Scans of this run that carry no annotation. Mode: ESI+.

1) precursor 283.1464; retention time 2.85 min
83.047   43%;
123.044   63%;
141.013   47%;
144.077   100%;
153.092   43%;
154.091   45%;
167.063   46%;
193.060   45%;
193.976   46%;
210.106   46%;
213.071   44%;
215.057   73%;
228.106   44%;
248.238   46%;
254.102   49%;
265.142   75%;
265.265   46%;
281.139   85%

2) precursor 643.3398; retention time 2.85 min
137.061   13%;
207.108   26%;
291.121   13%;
370.188   13%;
372.993   13%;
401.719   15%;
409.129   13%;
455.016   15%;
458.057   14%;
465.202   14%;
476.712   13%;
477.034   15%;
519.309   15%;
535.821   16%;
552.496   14%;
571.796   17%;
624.349   13%;
643.348   100%

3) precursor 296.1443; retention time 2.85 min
113.092   46%;
130.936   46%;
133.057   48%;
153.978   55%;
161.089   73%;
163.117   51%;
167.034   49%;
188.120   56%;
189.131   62%;
211.084   87%;
219.136   46%;
220.139   46%;
253.157   55%;
256.046   46%;
257.249   100%;
265.103   51%;
277.122   48%;
294.142   51%

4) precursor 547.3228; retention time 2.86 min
88.052   10%;
89.059   22%;
133.086   33%;
177.112   18%;
178.121   9%;
187.983   10%;
220.065   10%;
221.136   14%;
265.160   12%;
277.116   11%;
283.175   16%;
309.185   12%;
327.204   11%;
353.075   11%;
391.202   11%;
397.050   10%;
397.254   10%;
547.330   100%

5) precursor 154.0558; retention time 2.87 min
99.044   13%;
111.046   10%;
112.952   14%;
114.048   11%;
114.091   12%;
121.039   9%;
126.074   4%;
127.033   10%;
127.111   10%;
131.031   5%;
133.058   11%;
140.050   10%;
141.013   11%;
143.048   14%;
144.066   10%;
154.058   100%

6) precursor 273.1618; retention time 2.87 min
89.057   63%;
111.080   63%;
124.079   100%;
133.083   61%;
141.091   53%;
172.945   58%;
177.102   58%;
182.168   52%;
192.894   51%;
197.096   72%;
230.167   60%;
231.228   53%;
235.102   65%;
244.091   67%;
247.082   54%;
248.094   60%;
250.098   76%;
271.096   100%

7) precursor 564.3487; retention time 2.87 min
89.060   42%;
235.084   24%;
265.132   30%;
277.104   33%;
307.109   25%;
323.147   31%;
348.185   27%;
368.066   27%;
368.192   23%;
431.086   23%;
438.235   28%;
510.011   27%;
547.330   79%;
548.326   32%;
548.345   25%;
548.354   27%;
562.841   27%;
564.353   100%

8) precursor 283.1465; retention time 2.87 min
123.038   100%;
124.043   29%;
144.081   34%;
175.071   28%;
179.113   29%;
183.096   31%;
185.129   38%;
188.073   33%;
205.083   28%;
231.082   42%;
240.124   31%;
241.078   28%;
251.100   32%;
254.248   28%;
262.198   40%;
264.106   28%;
265.143   28%;
267.169   56%

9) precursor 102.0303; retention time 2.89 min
79.016   34%;
79.880   5%;
80.021   10%;
82.020   8%;
84.955   10%;
88.023   100%;
91.021   14%;
97.026   17%;
100.026   12%

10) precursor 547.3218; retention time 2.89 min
89.058   40%;
115.069   20%;
129.111   21%;
133.085   55%;
175.100   23%;
241.091   24%;
265.142   25%;
270.163   28%;
279.154   23%;
284.155   23%;
296.121   21%;
304.127   24%;
307.099   25%;
442.261   23%;
462.126   22%;
477.274   30%;
545.202   42%;
547.329   100%

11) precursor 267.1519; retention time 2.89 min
99.048   64%;
117.065   44%;
119.083   46%;
121.103   47%;
142.074   43%;
156.062   53%;
175.111   47%;
177.129   49%;
183.101   46%;
191.088   52%;
221.011   46%;
231.142   59%;
237.020   46%;
249.116   100%;
254.029   42%;
255.096   44%;
257.106   61%;
265.142   42%

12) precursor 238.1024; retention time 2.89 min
95.093   17%;
114.063   16%;
120.080   95%;
121.078   33%;
123.040   19%;
127.091   18%;
162.101   17%;
163.111   17%;
166.087   26%;
175.071   27%;
186.132   16%;
189.089   20%;
192.104   100%;
193.103   26%;
216.118   16%;
222.751   18%;
230.082   18%;
234.054   16%

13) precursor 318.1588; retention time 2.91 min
84.046   7%;
87.048   6%;
108.051   8%;
129.100   6%;
133.067   6%;
170.194   7%;
178.049   9%;
206.087   7%;
207.063   6%;
224.072   6%;
254.165   6%;
259.030   7%;
265.140   10%;
268.187   6%;
311.100   7%;
312.855   6%;
315.860   6%;
318.163   100%

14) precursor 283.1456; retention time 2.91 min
83.081   64%;
98.092   67%;
99.114   72%;
101.060   76%;
120.080   62%;
123.042   100%;
149.090   71%;
153.031   77%;
158.997   80%;
167.897   62%;
208.023   71%;
223.051   64%;
225.226   68%;
227.019   64%;
238.026   66%;
264.200   81%;
265.144   62%;
267.166   71%

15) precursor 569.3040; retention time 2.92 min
104.121   15%;
205.046   28%;
245.184   12%;
249.118   12%;
268.152   16%;
307.143   21%;
312.130   14%;
341.139   12%;
343.109   12%;
357.114   17%;
395.138   12%;
470.152   12%;
479.088   16%;
518.602   14%;
521.180   12%;
539.503   13%;
540.502   13%;
569.309   100%

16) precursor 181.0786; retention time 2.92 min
82.068   27%;
97.968   31%;
98.969   27%;
124.055   37%;
134.940   26%;
138.032   32%;
141.948   31%;
149.046   43%;
150.010   35%;
150.054   29%;
151.143   30%;
153.053   35%;
155.101   28%;
159.067   44%;
161.046   34%;
164.043   31%;
169.064   44%;
181.080   100%

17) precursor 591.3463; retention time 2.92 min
89.058   41%;
133.084   100%;
134.089   24%;
137.066   15%;
177.113   61%;
197.079   15%;
221.138   34%;
263.027   18%;
263.150   15%;
265.169   20%;
267.167   20%;
307.155   20%;
323.159   15%;
346.142   16%;
353.212   16%;
397.272   15%;
415.251   15%;
505.175   16%

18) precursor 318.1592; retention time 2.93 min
118.987   61%;
133.089   62%;
159.093   58%;
178.089   62%;
181.047   100%;
185.034   58%;
199.076   53%;
207.088   54%;
221.091   60%;
223.170   58%;
227.129   55%;
231.097   56%;
240.136   60%;
248.122   65%;
276.090   53%;
279.058   65%;
316.126   55%;
316.173   68%

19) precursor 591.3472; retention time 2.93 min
89.059   40%;
131.071   31%;
133.086   100%;
141.179   19%;
175.098   24%;
177.111   57%;
179.070   18%;
221.138   46%;
267.153   28%;
279.137   19%;
299.097   23%;
309.181   26%;
309.208   21%;
383.400   23%;
397.246   21%;
472.719   25%;
534.614   19%;
581.195   19%

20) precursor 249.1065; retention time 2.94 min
105.065   69%;
114.065   78%;
129.072   86%;
135.062   86%;
136.077   100%;
149.049   71%;
159.080   68%;
171.082   84%;
173.010   75%;
186.048   91%;
187.078   68%;
198.068   68%;
204.054   75%;
204.081   69%;
208.066   82%;
233.174   71%;
236.064   83%;
241.793   99%

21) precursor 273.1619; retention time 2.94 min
96.088   23%;
123.082   19%;
151.075   24%;
179.075   20%;
179.110   23%;
181.045   24%;
209.104   20%;
219.213   21%;
232.928   20%;
253.933   20%;
256.098   21%;
258.057   25%;
258.086   24%;
260.098   20%;
262.055   25%;
263.072   25%;
263.153   23%;
273.164   100%

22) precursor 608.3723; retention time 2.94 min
133.083   100%;
147.065   36%;
175.092   63%;
181.048   48%;
210.066   38%;
232.006   40%;
255.061   40%;
267.153   63%;
268.161   46%;
344.116   36%;
365.153   45%;
379.118   38%;
417.064   35%;
486.566   42%;
569.618   36%;
591.362   37%;
605.221   63%;
605.286   79%

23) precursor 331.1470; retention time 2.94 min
123.079   24%;
123.118   27%;
125.055   25%;
132.104   27%;
137.056   41%;
167.070   35%;
181.049   25%;
199.075   27%;
205.060   27%;
212.084   25%;
227.113   29%;
235.032   25%;
279.137   27%;
287.134   30%;
299.128   28%;
311.098   100%;
320.104   28%;
329.131   25%

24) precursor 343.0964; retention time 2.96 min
140.048   5%;
151.112   4%;
155.066   4%;
181.049   100%;
182.053   16%;
193.051   5%;
193.079   4%;
199.062   6%;
200.063   4%;
205.017   4%;
205.111   4%;
223.167   4%;
258.080   4%;
315.091   4%;
323.168   4%;
324.067   4%;
325.087   12%;
337.861   4%

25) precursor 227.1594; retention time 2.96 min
99.076   30%;
109.101   100%;
113.060   31%;
119.092   32%;
123.076   46%;
125.094   64%;
127.112   72%;
133.095   31%;
143.957   42%;
151.112   65%;
152.117   47%;
158.102   30%;
161.046   32%;
167.142   53%;
173.139   39%;
186.067   32%;
191.138   41%;
209.154   96%

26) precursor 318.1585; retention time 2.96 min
87.048   15%;
89.061   32%;
129.116   15%;
132.077   16%;
133.089   25%;
156.069   16%;
177.056   45%;
221.070   16%;
239.096   19%;
263.832   16%;
273.109   16%;
277.040   15%;
296.085   23%;
301.111   21%;
301.144   20%;
305.101   18%;
312.189   20%;
318.163   100%

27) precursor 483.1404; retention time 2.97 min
133.055   7%;
138.063   7%;
140.049   7%;
154.045   7%;
179.060   7%;
181.049   100%;
199.059   15%;
231.065   17%;
241.072   11%;
253.104   8%;
253.140   18%;
265.142   7%;
267.156   21%;
343.108   11%;
344.115   8%;
443.174   11%;
471.695   7%;
479.206   7%

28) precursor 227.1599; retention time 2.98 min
93.067   12%;
109.102   52%;
123.079   12%;
127.112   100%;
135.078   16%;
135.115   12%;
136.066   14%;
141.063   14%;
141.117   14%;
143.958   19%;
149.134   18%;
151.108   16%;
152.117   12%;
173.133   29%;
186.980   13%;
191.144   12%;
209.153   94%;
227.164   70%

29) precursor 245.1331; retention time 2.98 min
97.097   53%;
107.085   33%;
109.104   34%;
125.093   100%;
135.083   30%;
150.042   32%;
171.105   63%;
187.103   36%;
189.111   44%;
192.980   31%;
201.008   31%;
207.149   35%;
211.083   31%;
213.095   37%;
222.095   37%;
226.103   33%;
236.070   31%;
237.026   34%

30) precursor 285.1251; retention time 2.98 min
99.042   56%;
124.055   71%;
151.043   100%;
167.103   52%;
167.966   61%;
184.042   60%;
226.210   54%;
233.065   56%;
235.057   55%;
237.093   53%;
240.199   60%;
249.061   61%;
262.069   71%;
262.136   69%;
267.149   56%;
267.171   64%;
268.171   55%;
283.152   60%

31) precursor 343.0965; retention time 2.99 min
97.026   33%;
163.074   35%;
181.050   100%;
182.051   27%;
182.076   21%;
191.038   19%;
193.049   19%;
199.054   29%;
240.088   18%;
247.145   18%;
256.825   21%;
260.117   23%;
297.117   29%;
315.667   21%;
327.095   22%;
340.681   23%;
341.182   70%;
343.101   23%

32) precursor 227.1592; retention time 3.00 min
99.042   33%;
109.100   39%;
111.019   25%;
121.104   23%;
124.088   21%;
125.095   42%;
127.111   100%;
131.084   21%;
143.959   21%;
147.029   21%;
151.113   42%;
167.143   42%;
169.120   22%;
185.056   24%;
185.077   24%;
191.141   38%;
209.040   22%;
209.154   92%

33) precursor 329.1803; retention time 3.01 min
89.059   54%;
133.086   54%;
144.076   100%;
163.073   31%;
181.052   30%;
188.107   22%;
210.115   22%;
211.067   44%;
232.157   22%;
267.071   22%;
277.046   36%;
277.121   37%;
279.071   22%;
280.062   31%;
298.067   23%;
299.266   25%;
301.132   29%;
327.180   28%

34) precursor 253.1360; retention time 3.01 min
84.045   11%;
105.031   10%;
125.144   12%;
138.102   11%;
164.022   13%;
165.091   13%;
168.134   11%;
180.113   11%;
185.031   15%;
191.110   14%;
207.100   12%;
222.104   10%;
230.133   11%;
234.151   11%;
235.134   12%;
237.148   11%;
240.038   14%;
253.140   100%

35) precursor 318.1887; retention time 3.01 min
89.060   47%;
90.067   24%;
102.064   25%;
133.085   53%;
141.105   24%;
155.095   48%;
168.104   27%;
177.113   100%;
182.047   54%;
186.110   27%;
201.013   46%;
201.120   24%;
221.135   31%;
272.121   27%;
273.117   35%;
293.073   25%;
297.104   29%;
312.836   29%

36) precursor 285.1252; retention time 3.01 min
114.136   79%;
115.069   71%;
118.077   75%;
156.951   70%;
159.077   76%;
174.124   67%;
180.084   76%;
210.156   68%;
227.103   81%;
233.089   81%;
238.179   81%;
240.059   70%;
250.066   72%;
253.157   100%;
254.092   65%;
256.085   92%;
270.739   91%;
275.085   71%

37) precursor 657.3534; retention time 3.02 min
101.061   55%;
168.870   75%;
181.048   100%;
182.056   63%;
199.065   63%;
318.164   55%;
336.180   59%;
343.106   58%;
353.192   70%;
411.027   59%;
439.089   59%;
439.206   74%;
485.504   74%;
544.215   59%;
573.233   61%;
621.467   80%;
655.371   76%;
655.669   73%

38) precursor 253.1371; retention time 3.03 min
89.072   69%;
121.058   71%;
155.108   72%;
167.108   73%;
169.015   80%;
182.065   85%;
189.010   96%;
189.136   68%;
193.096   62%;
207.098   69%;
214.818   74%;
223.087   65%;
235.140   71%;
236.116   65%;
241.084   67%;
243.100   67%;
243.159   63%;
247.812   100%

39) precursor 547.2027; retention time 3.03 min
133.062   54%;
167.064   51%;
192.063   59%;
210.080   64%;
227.127   72%;
267.149   100%;
267.172   66%;
271.076   60%;
282.091   53%;
290.082   63%;
337.075   61%;
372.159   51%;
434.655   55%;
523.700   53%;
526.984   66%;
543.588   56%;
544.195   74%;
545.246   57%

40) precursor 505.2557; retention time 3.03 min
132.102   26%;
193.155   70%;
195.095   22%;
201.050   23%;
211.169   100%;
212.165   38%;
259.126   25%;
275.085   23%;
283.078   27%;
287.077   24%;
291.127   25%;
351.106   24%;
355.123   25%;
373.222   43%;
373.255   24%;
377.078   25%;
484.689   24%;
491.747   23%

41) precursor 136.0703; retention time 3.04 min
91.052   100%;
93.066   27%;
93.103   22%;
110.937   41%;
120.034   43%;
121.085   35%

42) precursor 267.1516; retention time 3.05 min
121.061   12%;
123.112   11%;
126.027   10%;
139.122   11%;
144.021   12%;
149.134   11%;
167.103   11%;
183.098   13%;
185.050   15%;
193.049   15%;
194.059   11%;
198.142   13%;
209.118   13%;
235.084   10%;
236.089   12%;
249.095   13%;
264.058   12%;
267.155   100%

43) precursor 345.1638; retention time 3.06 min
133.062   35%;
137.060   100%;
155.084   41%;
163.076   79%;
175.071   47%;
229.147   36%;
233.092   41%;
234.108   38%;
263.104   35%;
268.797   37%;
286.150   35%;
295.135   50%;
296.133   36%;
301.106   44%;
306.013   34%;
312.081   34%;
327.159   57%;
328.158   46%

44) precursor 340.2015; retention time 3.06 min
80.051   27%;
81.030   15%;
89.060   49%;
102.065   41%;
124.078   26%;
133.086   100%;
146.101   15%;
151.094   15%;
155.098   35%;
177.110   84%;
178.116   14%;
184.072   15%;
199.127   37%;
221.132   33%;
243.144   14%;
287.171   15%;
307.104   16%;
309.182   14%

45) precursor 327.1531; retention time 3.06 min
89.055   64%;
135.111   63%;
145.043   71%;
159.112   86%;
161.097   72%;
163.078   100%;
166.096   73%;
181.044   77%;
193.016   73%;
239.108   63%;
244.835   66%;
249.096   67%;
285.278   65%;
287.118   66%;
291.191   69%;
295.137   94%;
319.141   67%;
321.863   76%

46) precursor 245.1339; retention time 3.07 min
93.071   12%;
97.100   56%;
98.979   13%;
108.055   12%;
125.094   64%;
128.073   13%;
135.081   19%;
153.056   12%;
153.089   21%;
171.101   62%;
172.102   13%;
176.044   12%;
189.111   50%;
191.146   19%;
201.095   13%;
223.089   20%;
227.127   100%;
228.128   17%

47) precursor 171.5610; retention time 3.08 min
88.954   16%;
97.095   14%;
125.985   16%;
130.999   41%;
132.001   25%;
137.050   21%;
137.082   14%;
143.997   14%;
148.023   20%;
150.012   35%;
150.052   17%;
151.049   15%;
153.090   15%;
154.122   17%;
155.106   17%;
160.055   48%;
168.108   15%;
169.064   100%

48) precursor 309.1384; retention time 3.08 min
123.117   50%;
161.092   46%;
165.095   46%;
195.065   54%;
196.108   51%;
198.089   50%;
210.095   46%;
237.029   45%;
244.082   59%;
246.176   47%;
251.132   46%;
273.125   51%;
286.050   50%;
287.701   46%;
288.106   71%;
295.080   47%;
307.115   46%;
307.150   100%

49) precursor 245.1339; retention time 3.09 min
91.055   22%;
93.068   22%;
97.102   55%;
107.086   39%;
117.958   22%;
125.096   100%;
148.081   19%;
171.103   85%;
189.112   52%;
192.789   21%;
196.097   19%;
209.114   18%;
215.086   24%;
223.099   22%;
227.125   45%;
228.134   26%;
239.126   20%;
242.130   23%

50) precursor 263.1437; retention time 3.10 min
86.031   8%;
97.100   29%;
105.072   7%;
125.095   27%;
153.088   8%;
171.101   22%;
173.059   14%;
189.111   28%;
190.062   15%;
200.134   7%;
205.087   43%;
217.085   18%;
223.099   8%;
227.127   58%;
228.126   19%;
233.117   7%;
245.137   100%;
246.143   21%

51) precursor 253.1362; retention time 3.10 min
119.048   74%;
135.046   85%;
139.049   80%;
149.132   96%;
152.021   84%;
177.010   85%;
182.058   80%;
189.016   72%;
191.104   75%;
191.140   78%;
192.140   80%;
210.112   87%;
212.087   91%;
213.106   74%;
223.109   100%;
224.081   74%;
235.084   85%;
251.163   83%

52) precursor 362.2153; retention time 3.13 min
80.056   26%;
89.058   51%;
111.082   26%;
133.083   100%;
135.116   30%;
146.086   25%;
164.114   26%;
167.068   43%;
177.110   45%;
199.125   26%;
219.979   26%;
232.051   24%;
258.201   28%;
265.045   25%;
265.152   27%;
290.072   26%;
316.087   31%;
319.077   27%

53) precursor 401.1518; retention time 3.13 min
91.056   54%;
97.034   56%;
132.100   54%;
167.068   92%;
177.110   100%;
181.086   93%;
213.106   56%;
217.084   87%;
217.114   54%;
254.165   54%;
262.075   52%;
263.059   54%;
277.070   58%;
349.669   56%;
373.700   59%;
381.243   53%;
383.149   85%;
393.201   52%

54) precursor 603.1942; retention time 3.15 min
181.050   78%;
197.080   63%;
207.063   69%;
268.158   63%;
271.102   70%;
285.134   63%;
303.100   70%;
426.117   64%;
430.235   65%;
440.139   100%;
441.149   87%;
443.165   65%;
446.275   74%;
471.456   64%;
471.776   74%;
508.284   63%;
513.687   64%;
565.938   64%

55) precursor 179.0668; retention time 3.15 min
112.008   25%;
116.001   12%;
119.047   16%;
119.085   16%;
121.023   14%;
122.031   15%;
133.064   15%;
136.038   15%;
146.041   13%;
147.044   35%;
148.023   17%;
155.042   50%;
157.073   17%;
159.032   16%;
159.997   14%;
160.080   14%;
161.059   25%;
179.070   100%

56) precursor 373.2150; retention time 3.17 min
135.115   19%;
136.089   11%;
144.078   13%;
151.151   17%;
161.041   11%;
175.147   14%;
193.157   25%;
211.086   16%;
211.168   100%;
212.171   13%;
225.140   11%;
278.107   12%;
285.047   11%;
293.131   11%;
326.252   12%;
345.167   13%;
360.688   11%;
362.717   12%

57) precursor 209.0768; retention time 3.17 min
85.076   9%;
119.083   9%;
121.024   16%;
123.078   16%;
145.028   23%;
145.100   11%;
149.056   18%;
153.055   21%;
154.056   9%;
163.079   10%;
165.054   13%;
177.057   15%;
178.073   10%;
180.078   9%;
181.083   17%;
189.043   11%;
191.071   28%;
209.080   100%

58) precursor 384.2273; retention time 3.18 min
89.059   94%;
90.063   24%;
102.067   26%;
117.091   23%;
120.075   36%;
124.078   64%;
133.085   91%;
155.100   66%;
177.112   100%;
195.097   34%;
199.125   49%;
225.062   28%;
231.060   29%;
289.121   26%;
307.125   30%;
365.191   23%;
370.138   27%;
382.185   29%

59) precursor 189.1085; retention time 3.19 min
91.053   2%;
93.068   2%;
97.101   29%;
98.106   5%;
107.086   4%;
125.096   46%;
135.076   3%;
143.106   6%;
143.132   2%;
146.061   2%;
171.101   62%;
172.105   15%;
189.112   100%

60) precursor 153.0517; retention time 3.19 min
94.038   4%;
105.025   5%;
107.086   5%;
108.135   3%;
109.065   8%;
110.067   4%;
111.079   4%;
121.028   31%;
122.032   12%;
125.094   8%;
135.085   6%;
136.112   5%;
139.009   11%;
141.044   6%;
143.000   4%;
144.047   4%;
151.026   5%;
153.054   100%

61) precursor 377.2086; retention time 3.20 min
97.100   9%;
107.084   5%;
120.079   3%;
125.095   22%;
171.101   100%;
172.104   9%;
189.111   91%;
190.115   11%;
375.192   4%

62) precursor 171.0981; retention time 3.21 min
83.084   26%;
93.071   8%;
97.100   100%;
98.105   9%;
107.084   51%;
109.106   11%;
113.961   8%;
125.095   92%;
126.099   41%;
126.123   9%;
130.010   10%;
135.051   9%;
143.107   9%;
145.062   9%;
153.091   16%;
154.047   8%;
162.038   10%;
171.099   50%

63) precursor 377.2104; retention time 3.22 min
97.100   13%;
125.094   21%;
126.104   8%;
135.079   8%;
141.946   8%;
171.100   62%;
172.103   16%;
173.107   12%;
189.112   100%;
190.113   16%;
199.065   10%;
209.072   8%;
247.123   8%;
263.073   8%;
275.072   8%;
286.117   9%;
314.836   8%;
377.213   10%

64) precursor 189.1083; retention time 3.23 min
83.090   8%;
97.100   45%;
99.081   15%;
111.042   8%;
111.075   11%;
116.968   8%;
125.095   19%;
125.982   9%;
126.101   14%;
135.081   11%;
161.964   8%;
167.065   8%;
167.964   8%;
170.987   8%;
171.102   97%;
175.106   10%;
177.065   9%;
189.112   100%

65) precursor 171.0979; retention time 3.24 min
79.050   31%;
87.044   29%;
97.066   34%;
97.100   65%;
107.086   30%;
108.088   35%;
111.115   30%;
125.021   35%;
125.096   100%;
126.103   35%;
130.022   31%;
135.076   39%;
144.000   30%;
150.019   32%;
156.037   32%;
158.032   30%;
168.075   36%;
171.102   79%

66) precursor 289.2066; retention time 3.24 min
146.078   16%;
153.090   11%;
170.152   100%;
171.159   11%;
172.160   9%;
177.121   9%;
187.065   9%;
211.092   10%;
217.088   17%;
224.194   10%;
243.155   11%;
250.114   9%;
264.055   10%;
268.100   12%;
271.156   23%;
274.162   9%;
282.165   10%;
287.155   11%

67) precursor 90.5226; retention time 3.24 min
79.019   100%;
79.152   8%;
79.253   5%;
79.397   9%;
88.003   7%;
88.022   53%

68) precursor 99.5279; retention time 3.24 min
78.050   8%;
79.020   100%;
88.020   62%;
88.096   90%;
89.000   87%;
89.046   45%;
97.012   87%;
97.030   97%

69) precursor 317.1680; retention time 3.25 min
97.064   32%;
107.051   100%;
125.095   37%;
133.067   46%;
147.074   52%;
147.109   36%;
163.106   35%;
167.075   35%;
173.125   40%;
181.124   33%;
183.061   34%;
188.103   37%;
222.069   35%;
231.055   34%;
238.161   48%;
274.205   47%;
282.160   41%;
288.103   38%

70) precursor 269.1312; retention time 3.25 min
125.055   55%;
157.021   82%;
157.078   60%;
159.120   61%;
163.119   57%;
174.090   60%;
180.985   67%;
190.047   61%;
191.143   55%;
199.074   59%;
210.883   57%;
211.091   100%;
223.081   59%;
230.082   75%;
236.059   72%;
241.112   61%;
250.126   80%;
264.090   66%

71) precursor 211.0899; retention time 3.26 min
84.957   50%;
85.065   61%;
94.071   56%;
105.066   52%;
110.069   65%;
119.002   61%;
120.080   50%;
125.097   78%;
165.118   68%;
166.163   55%;
167.026   51%;
176.092   67%;
178.060   65%;
180.086   68%;
189.098   100%;
192.060   63%;
199.043   67%;
200.083   55%

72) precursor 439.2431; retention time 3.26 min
89.057   67%;
89.073   23%;
129.136   21%;
133.085   56%;
144.075   51%;
155.098   38%;
166.090   36%;
177.119   58%;
188.102   100%;
210.117   82%;
232.126   61%;
249.140   27%;
254.141   40%;
276.154   42%;
298.170   29%;
382.116   29%;
384.239   23%;
437.238   50%

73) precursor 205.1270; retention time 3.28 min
76.902   5%;
107.093   6%;
127.041   5%;
140.841   5%;
145.064   5%;
164.063   5%;
167.150   6%;
171.100   8%;
172.100   6%;
175.079   5%;
178.120   13%;
181.076   5%;
181.102   8%;
185.105   5%;
186.103   5%;
194.074   6%;
201.090   6%;
205.131   100%

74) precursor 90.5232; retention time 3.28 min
79.019   15%;
82.013   15%;
88.021   100%

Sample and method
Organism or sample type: Homo sapiens
Instrument: maXis
Extract: ethanol-water (1:1)
Time: 4 months after first collection (Time2)
Method: maXis Impact, ESI positive
Material: hand skin swab
Title: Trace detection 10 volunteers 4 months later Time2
